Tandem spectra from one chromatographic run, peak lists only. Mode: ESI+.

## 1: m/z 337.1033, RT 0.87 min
strong (>30%): 104.010 225.110 239.975 337.100
medium (5-30%): 308.905

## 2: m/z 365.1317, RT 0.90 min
strong (>30%): 365.134
medium (5-30%): 142.045 180.874 193.053 214.993 270.991 282.282 285.289 317.105 345.254

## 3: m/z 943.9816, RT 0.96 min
strong (>30%): 157.086 943.993
medium (5-30%): 181.091 183.059 255.066 684.857 703.055 826.198 899.741 907.141

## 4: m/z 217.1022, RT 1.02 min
strong (>30%): 136.914 195.963 217.103
medium (5-30%): 182.927 215.089
weak (<5%): 202.936

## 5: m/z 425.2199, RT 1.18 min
strong (>30%): 257.242 265.099 281.016 295.187 319.855 359.227 375.173 377.079 382.214 409.426

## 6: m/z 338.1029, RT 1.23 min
strong (>30%): 107.087 177.034 191.023 197.255 225.146 257.254 295.060 298.317 310.986 338.100

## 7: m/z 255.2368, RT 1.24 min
strong (>30%): 123.114 125.100 168.925 193.070 195.136 215.086 215.203 233.033 235.061 249.081

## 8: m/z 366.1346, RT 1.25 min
strong (>30%): 117.090 196.144 220.973 233.087 285.273 310.025 323.220 359.254 364.277 366.136

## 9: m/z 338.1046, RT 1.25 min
strong (>30%): 212.224 281.260 285.286 300.252 303.316
medium (5-30%): 131.024

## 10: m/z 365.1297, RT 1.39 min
strong (>30%): 125.876 143.894 183.094 188.988 209.112 283.112 292.308 295.885 341.374 363.123

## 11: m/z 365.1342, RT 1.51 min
strong (>30%): 365.136
medium (5-30%): 157.085 217.076 243.105 251.174 253.105 288.025 346.049
weak (<5%): 131.973

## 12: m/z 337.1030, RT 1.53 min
strong (>30%): 223.105 337.103
medium (5-30%): 167.060 183.097 207.051 231.925 290.891 298.874 318.152 335.217

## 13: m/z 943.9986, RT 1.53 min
strong (>30%): 943.992
medium (5-30%): 164.919 368.942 427.881 636.006 744.886 874.098 874.805 934.609
weak (<5%): 287.945

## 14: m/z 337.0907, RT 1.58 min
strong (>30%): 138.060 143.043 180.208 218.136 225.107 263.181 281.099 313.180
medium (5-30%): 335.129

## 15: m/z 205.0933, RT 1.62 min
strong (>30%): 144.079 188.071
medium (5-30%): 118.064 132.078 143.079 147.065 155.067 183.113 189.067 192.987

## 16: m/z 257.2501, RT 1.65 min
strong (>30%): 107.083 145.122 175.106 196.105 203.924 220.210 238.230 239.152 255.152 257.249

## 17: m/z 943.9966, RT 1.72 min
strong (>30%): 943.997
medium (5-30%): 312.955 699.970 792.681 827.931 928.764 933.422
weak (<5%): 256.916 928.849

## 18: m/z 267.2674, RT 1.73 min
strong (>30%): 144.968 177.040 219.207 227.971 230.004 233.236 244.024 244.961 245.050 265.141

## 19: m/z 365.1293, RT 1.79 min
strong (>30%): 365.134
medium (5-30%): 195.011 212.142 247.942 283.129 283.316 303.954 305.253 313.762 338.087

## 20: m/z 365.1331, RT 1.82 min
strong (>30%): 365.137
medium (5-30%): 79.890 151.092 180.847 207.088 247.234 323.038 330.960 339.986 363.256

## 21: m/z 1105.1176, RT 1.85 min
strong (>30%): 155.895 183.097 184.106 450.744 518.879 606.305 769.713 775.899 848.926 943.966

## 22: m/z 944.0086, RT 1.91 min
strong (>30%): 307.259 336.348 397.183 479.222 496.423 513.376 602.904 625.071 878.742 899.561

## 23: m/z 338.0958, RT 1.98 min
strong (>30%): 180.098 198.877 207.054 208.040 215.186 223.114 272.077 291.954 295.198 299.281

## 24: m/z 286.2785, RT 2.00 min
strong (>30%): 160.835 181.147 230.019 248.243 251.919 253.029 283.266 284.121
medium (5-30%): 213.772 241.859

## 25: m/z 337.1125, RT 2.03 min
strong (>30%): 124.940 134.046 216.976 291.057 319.314 335.119 335.217

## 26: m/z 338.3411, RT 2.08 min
strong (>30%): 181.085 205.071 212.212 215.916 244.993 253.093 311.064 319.684 323.067 336.118

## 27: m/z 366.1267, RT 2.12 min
strong (>30%): 127.887 156.946 200.917 233.239 246.012 293.023 296.159 301.191 306.970 337.158

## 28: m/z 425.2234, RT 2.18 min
strong (>30%): 83.909 139.032 181.895 253.219 338.853 357.254 365.144 366.134 366.183 410.236

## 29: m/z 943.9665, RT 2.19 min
strong (>30%): 428.791 674.364 685.319 695.785 703.741 709.322 749.445 837.736 841.393 941.473

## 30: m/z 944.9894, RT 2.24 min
strong (>30%): 223.067 524.092 648.744 732.127 749.026 764.697 777.996 908.190 944.999
medium (5-30%): 419.100

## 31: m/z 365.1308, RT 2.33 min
strong (>30%): 206.081 211.064 255.139 292.863 302.114 305.232 317.216 322.895 323.224 325.784

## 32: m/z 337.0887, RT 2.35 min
strong (>30%): 142.950 193.059 206.058 232.061 232.089 260.910 290.792 308.251 311.200 313.198

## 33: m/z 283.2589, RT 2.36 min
strong (>30%): 128.981 148.995 196.970 209.190 240.079 243.238 262.984 263.165 265.138 271.830

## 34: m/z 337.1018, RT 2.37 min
strong (>30%): 337.103
medium (5-30%): 136.077 137.068 163.079 171.994 244.991 270.902 277.076 319.990 335.129

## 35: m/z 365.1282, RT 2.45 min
strong (>30%): 136.012 156.896 251.118 251.140 257.149 317.191 323.772 362.718
medium (5-30%): 175.159 357.013

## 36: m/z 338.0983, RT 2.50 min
strong (>30%): 127.076 168.008 177.130 209.043 211.016 225.102 264.064 282.162 301.129 303.077

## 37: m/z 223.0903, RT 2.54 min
strong (>30%): 171.123 186.036 202.067 207.105 211.207 220.063 223.094
medium (5-30%): 131.001 195.122 221.082

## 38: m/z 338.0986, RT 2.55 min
strong (>30%): 125.948 158.847 193.065 223.087 257.143 294.282 319.186 319.688 335.891 338.100

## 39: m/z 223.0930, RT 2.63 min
strong (>30%): 223.091
medium (5-30%): 139.117 177.098 179.144 207.100 207.140 221.095

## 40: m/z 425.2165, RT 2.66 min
strong (>30%): 291.083 292.096 425.212
medium (5-30%): 123.045 225.105 346.950 375.247 410.228 415.222 417.708

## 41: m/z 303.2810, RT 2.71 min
strong (>30%): 111.032 137.058 137.899 167.063 209.044 214.949 243.009 250.075 281.117 301.216

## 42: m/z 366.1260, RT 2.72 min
strong (>30%): 99.080 163.071 202.761 207.048 214.218 217.827 226.924 253.026 320.187 337.078

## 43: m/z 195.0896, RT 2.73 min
strong (>30%): 151.038 153.098 159.030 176.958 195.089
medium (5-30%): 135.056 138.060 159.080 193.051 193.087

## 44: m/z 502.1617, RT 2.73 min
strong (>30%): 279.104 286.178 301.115 303.118 429.035 448.664 460.085 473.077 500.333 502.165

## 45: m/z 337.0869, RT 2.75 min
strong (>30%): 124.987 148.047 177.088 234.082 244.996 317.010 330.811 333.049 335.182 335.221

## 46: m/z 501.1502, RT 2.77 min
strong (>30%): 501.157
medium (5-30%): 204.041 209.075 254.952 284.161 286.963 301.185 304.149 326.949 372.168

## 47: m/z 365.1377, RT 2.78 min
strong (>30%): 111.076 167.063 193.043 233.021 243.074 283.075 294.712 311.064 327.198 363.283

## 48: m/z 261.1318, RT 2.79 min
strong (>30%): 189.771 199.073 241.102 255.798 261.132
medium (5-30%): 147.075 174.901 225.150 228.122 243.226

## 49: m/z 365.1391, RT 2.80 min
strong (>30%): 365.136
medium (5-30%): 124.994 159.035 244.183 247.137 257.073 279.085 312.135 353.173 360.882

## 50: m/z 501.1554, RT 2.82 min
strong (>30%): 501.158
medium (5-30%): 111.042 137.065 155.069 183.092 185.044 241.142 343.160 415.015 434.104

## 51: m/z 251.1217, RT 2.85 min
strong (>30%): 251.125
medium (5-30%): 115.957 129.074 130.073 188.018 197.065 201.004 234.957 249.081 249.108

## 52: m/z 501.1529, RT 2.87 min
strong (>30%): 501.157
medium (5-30%): 137.028 137.068 175.017 185.082 215.060 317.074 338.102 339.073 498.669

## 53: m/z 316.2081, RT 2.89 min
strong (>30%): 149.061 197.082 316.209
medium (5-30%): 102.096 147.080 181.088 227.086 228.092 263.091 314.136

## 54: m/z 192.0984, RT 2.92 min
strong (>30%): 108.080 125.984 149.081 192.100
medium (5-30%): 148.096 149.064 150.093 151.087 175.033 190.148

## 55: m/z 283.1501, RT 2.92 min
strong (>30%): 283.153
medium (5-30%): 100.919 153.125 165.096 171.960 198.050 222.060 236.066 281.109 281.132

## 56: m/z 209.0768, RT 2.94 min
strong (>30%): 127.000 194.089 207.094 209.077
medium (5-30%): 120.109 164.077 169.114 172.878 191.106 193.045

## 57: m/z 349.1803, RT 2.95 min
strong (>30%): 185.079 349.185
medium (5-30%): 137.098 153.056 170.047 199.857 211.077 281.116 307.958 327.176

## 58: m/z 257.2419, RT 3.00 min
strong (>30%): 103.070 137.058 149.061 149.139 157.091 237.107 239.137 239.159 239.229 255.108

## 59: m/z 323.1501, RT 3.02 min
strong (>30%): 95.074 183.903 195.971 197.118 237.113 261.972 275.069 306.200 307.123 321.132

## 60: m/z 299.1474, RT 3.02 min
strong (>30%): 127.079 151.075 160.842 187.173 191.106 212.973 249.257 257.244 258.247 297.126

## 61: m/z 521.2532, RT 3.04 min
strong (>30%): 337.098 426.051 512.701 521.260
medium (5-30%): 125.100 435.104 446.146 459.432 464.960 498.483

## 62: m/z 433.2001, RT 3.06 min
strong (>30%): 433.204
medium (5-30%): 124.996 147.921 152.141 232.092 251.125 269.163 285.212 339.311 351.077

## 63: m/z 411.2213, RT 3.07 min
strong (>30%): 251.165 409.185 411.222
medium (5-30%): 153.166 211.146 239.140 260.158 285.189 351.036 372.810

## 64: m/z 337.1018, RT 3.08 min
strong (>30%): 337.107
medium (5-30%): 198.212 335.107 335.142
weak (<5%): 167.068 181.051 191.114 193.084 235.094 265.103

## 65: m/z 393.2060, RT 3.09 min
strong (>30%): 393.209
medium (5-30%): 143.107 167.104 168.114 211.931 274.129 283.266 375.921 382.218 384.147

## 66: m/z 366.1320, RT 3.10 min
strong (>30%): 134.104 167.027 200.968 209.046 217.073 224.132 259.125 285.122 342.151 366.136

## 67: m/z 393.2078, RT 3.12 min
strong (>30%): 149.022 161.059 183.008 228.059 234.253 269.117 295.116 313.223 347.184 393.208

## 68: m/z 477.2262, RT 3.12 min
strong (>30%): 181.045 198.156 265.122 477.230
medium (5-30%): 179.077 183.078 239.097 259.074 326.147 471.770

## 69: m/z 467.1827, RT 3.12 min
strong (>30%): 467.186
medium (5-30%): 117.066 165.101 231.117 231.941 237.082 277.050 305.160 347.113 423.082

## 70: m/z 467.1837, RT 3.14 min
strong (>30%): 467.190
medium (5-30%): 151.046 153.132 184.952 213.147 241.111 267.109 291.135 360.115 411.253

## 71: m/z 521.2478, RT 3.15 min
strong (>30%): 313.097 338.179 498.496 519.168 521.255
medium (5-30%): 137.061 261.106 281.135 342.140 441.053

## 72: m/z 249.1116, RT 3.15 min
strong (>30%): 101.047 129.067 145.062 157.078 171.061 185.133 190.015 231.102 241.142 249.111

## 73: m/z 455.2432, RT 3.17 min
strong (>30%): 133.087 239.085 249.119 266.128 281.036 436.126 455.246
medium (5-30%): 240.101 368.178 404.220

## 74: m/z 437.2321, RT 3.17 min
strong (>30%): 437.234
medium (5-30%): 152.871 155.069 169.065 236.978 283.146 320.094 359.862 391.201 435.154

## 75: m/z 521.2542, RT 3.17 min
strong (>30%): 84.009 221.142 230.092 283.880 297.247 357.089 498.483 503.723 519.154 521.249

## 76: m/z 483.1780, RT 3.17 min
strong (>30%): 178.080 235.073 481.269 483.175
medium (5-30%): 181.048 193.054 214.049 297.112 390.312 401.655

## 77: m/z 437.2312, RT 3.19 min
strong (>30%): 437.235
medium (5-30%): 144.172 189.092 207.117 239.975 302.132 309.157 363.045 420.177 435.148

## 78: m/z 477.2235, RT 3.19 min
strong (>30%): 145.117 173.061 181.045 209.081 233.079 239.091 267.158 364.863 423.185 475.124

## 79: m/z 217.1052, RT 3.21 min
strong (>30%): 86.905 121.108 141.107 146.070 170.076 189.097 198.958 217.105
medium (5-30%): 137.091 200.105

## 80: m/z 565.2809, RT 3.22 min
strong (>30%): 131.085 183.033 257.143 265.132 280.130 283.159 312.153 321.127 563.125 563.171

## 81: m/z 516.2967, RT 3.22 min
strong (>30%): 177.111 181.045 261.125 267.077 391.099 499.278 500.280 503.316 514.179 516.297

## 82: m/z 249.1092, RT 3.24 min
strong (>30%): 249.108
medium (5-30%): 113.063 129.085 141.070 152.960 157.083 189.045 213.103 221.080 237.128

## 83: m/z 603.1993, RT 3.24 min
strong (>30%): 167.076 187.086 219.098 223.019 231.023 267.122 352.111 426.253 429.118 541.148

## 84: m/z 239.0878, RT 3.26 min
strong (>30%): 239.089
medium (5-30%): 98.041 109.100 125.099 173.056 188.939 198.030 207.111 219.096 222.087

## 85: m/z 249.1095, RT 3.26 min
strong (>30%): 249.111
medium (5-30%): 111.020 131.966 132.056 147.085 167.112 185.115 187.078 229.052 233.120

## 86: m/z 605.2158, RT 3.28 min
strong (>30%): 603.208 605.218
medium (5-30%): 177.114 249.106 256.062 384.651 442.404 537.220 564.021 602.707

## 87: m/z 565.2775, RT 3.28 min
strong (>30%): 565.281
medium (5-30%): 203.833 208.109 213.025 251.083 351.186 521.172 563.132 563.199 563.416

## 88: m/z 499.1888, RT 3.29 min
strong (>30%): 97.029 181.049 263.140 273.158 281.130 301.126 311.155 325.090 387.122 499.189

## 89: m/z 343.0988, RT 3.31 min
strong (>30%): 125.025 125.101 159.988 163.078 181.050 192.024 211.078 253.106 266.037 341.117

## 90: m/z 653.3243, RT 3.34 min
strong (>30%): 112.062 129.072 313.086 352.201 426.089 524.759 531.093 641.894 642.348 653.331

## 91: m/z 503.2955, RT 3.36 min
strong (>30%): 97.064 107.085 133.098 175.054 192.146 205.870 213.159 362.377 374.226 500.202

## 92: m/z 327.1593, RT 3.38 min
strong (>30%): 125.847 145.068 180.077 191.145 251.118 263.133 285.281 286.222 294.177 325.168

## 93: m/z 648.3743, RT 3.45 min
strong (>30%): 249.106 343.094 357.179 365.175 385.182 395.207 631.348 632.358 648.379
medium (5-30%): 365.136

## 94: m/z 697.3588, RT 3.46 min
strong (>30%): 697.361
medium (5-30%): 95.090 275.072 352.172 382.203 383.198 506.720 587.285 618.986 631.367

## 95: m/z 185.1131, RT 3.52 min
strong (>30%): 185.116
medium (5-30%): 112.924 113.958 141.958 163.003 163.117 168.153 181.126 183.093 183.135

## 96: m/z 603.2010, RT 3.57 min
strong (>30%): 603.205
medium (5-30%): 187.009 317.141 338.204 375.034 519.142 520.163 597.189 600.687 601.287

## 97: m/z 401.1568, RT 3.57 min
strong (>30%): 167.067 217.090 231.077 259.151 272.153 299.074 310.082 315.084 383.151 401.153

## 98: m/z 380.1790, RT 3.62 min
strong (>30%): 248.139
medium (5-30%): 133.083 155.057 177.080 211.094 249.143 261.141 277.743 352.186 380.182

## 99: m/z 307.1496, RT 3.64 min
strong (>30%): 307.151
medium (5-30%): 123.078 159.080 166.056 179.098 242.919 267.096 267.145 279.015 289.142

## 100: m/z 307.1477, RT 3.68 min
strong (>30%): 307.152
medium (5-30%): 96.878 122.102 124.008 173.100 252.179 273.148 276.011 305.143 305.194

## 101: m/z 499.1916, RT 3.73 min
strong (>30%): 151.041 499.194
medium (5-30%): 145.019 239.168 291.176 301.102 336.165 454.696 478.718 497.239

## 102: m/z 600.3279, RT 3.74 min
strong (>30%): 289.169 600.331
medium (5-30%): 253.143 394.214 436.954 567.309 595.785 596.793 597.801 597.842

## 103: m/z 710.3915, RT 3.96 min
strong (>30%): 309.185 350.194 351.204 367.170 525.981 561.141 688.888 708.157 708.302 710.402

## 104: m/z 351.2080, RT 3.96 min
strong (>30%): 351.211
medium (5-30%): 111.009 115.038 132.099 226.145 275.089 280.069 335.149 349.155 349.193

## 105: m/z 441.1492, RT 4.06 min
strong (>30%): 400.106 439.208 441.154
medium (5-30%): 137.065 153.936 167.104 200.046 239.106 424.340 438.249

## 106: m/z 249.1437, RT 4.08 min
strong (>30%): 249.145
medium (5-30%): 106.984 115.057 165.149 183.984 201.050 205.088 233.048 241.049 247.059

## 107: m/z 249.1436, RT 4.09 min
strong (>30%): 104.970 137.990 139.864 149.059 163.074 177.072 183.135 191.035 195.103 209.087

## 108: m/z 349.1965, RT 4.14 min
strong (>30%): 349.198
medium (5-30%): 187.205 188.113 195.114 211.144 251.159 288.111 301.109 313.191 332.758

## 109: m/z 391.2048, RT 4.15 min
strong (>30%): 371.148 389.200 391.209
medium (5-30%): 194.081 219.010 272.938 277.004 315.192 327.947 375.219

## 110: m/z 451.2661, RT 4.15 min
strong (>30%): 449.213 449.255 451.265
medium (5-30%): 235.091 249.153 270.074 287.178 415.254 421.252 448.202

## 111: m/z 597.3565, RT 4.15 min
strong (>30%): 133.087 249.141 363.219 449.288 490.159 491.120 566.789 595.057 595.317 595.351

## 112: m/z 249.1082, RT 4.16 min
strong (>30%): 249.108
medium (5-30%): 122.085 166.079 173.087 199.127 207.101 216.115 223.933 233.115 247.132

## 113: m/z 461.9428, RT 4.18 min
strong (>30%): 182.086 208.193 209.122 243.152 359.217 407.259 411.766 425.239 455.260 460.294

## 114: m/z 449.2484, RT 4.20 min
strong (>30%): 98.086 124.045 204.892 269.084 307.919 400.339 407.106 431.223 447.250 447.291

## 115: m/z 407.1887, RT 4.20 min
strong (>30%): 108.928 165.062 183.100 235.128 324.120 328.232 349.215 389.239 405.196 405.222

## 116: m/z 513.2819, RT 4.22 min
strong (>30%): 291.193 513.285
medium (5-30%): 122.016 169.063 205.120 449.263 504.750 505.952 511.278 511.594

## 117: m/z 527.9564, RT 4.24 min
strong (>30%): 177.109 207.071 221.143 285.162 301.844 520.967 525.313 526.009 526.305 527.959

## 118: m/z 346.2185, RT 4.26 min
strong (>30%): 346.218
medium (5-30%): 109.090 129.092 158.118 187.162 203.146 211.178 221.106 306.179 315.093

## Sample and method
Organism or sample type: Homo sapiens
Acquired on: maXis
Run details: method: electrospray ionization (positive), C18 reverse phase, maXis Impact; extract: ethanol-water (1:1); clinical group: healthy; material: skin swab
Study: 3D molecular analysis of skin surface -man -Woman. MS/MS Data
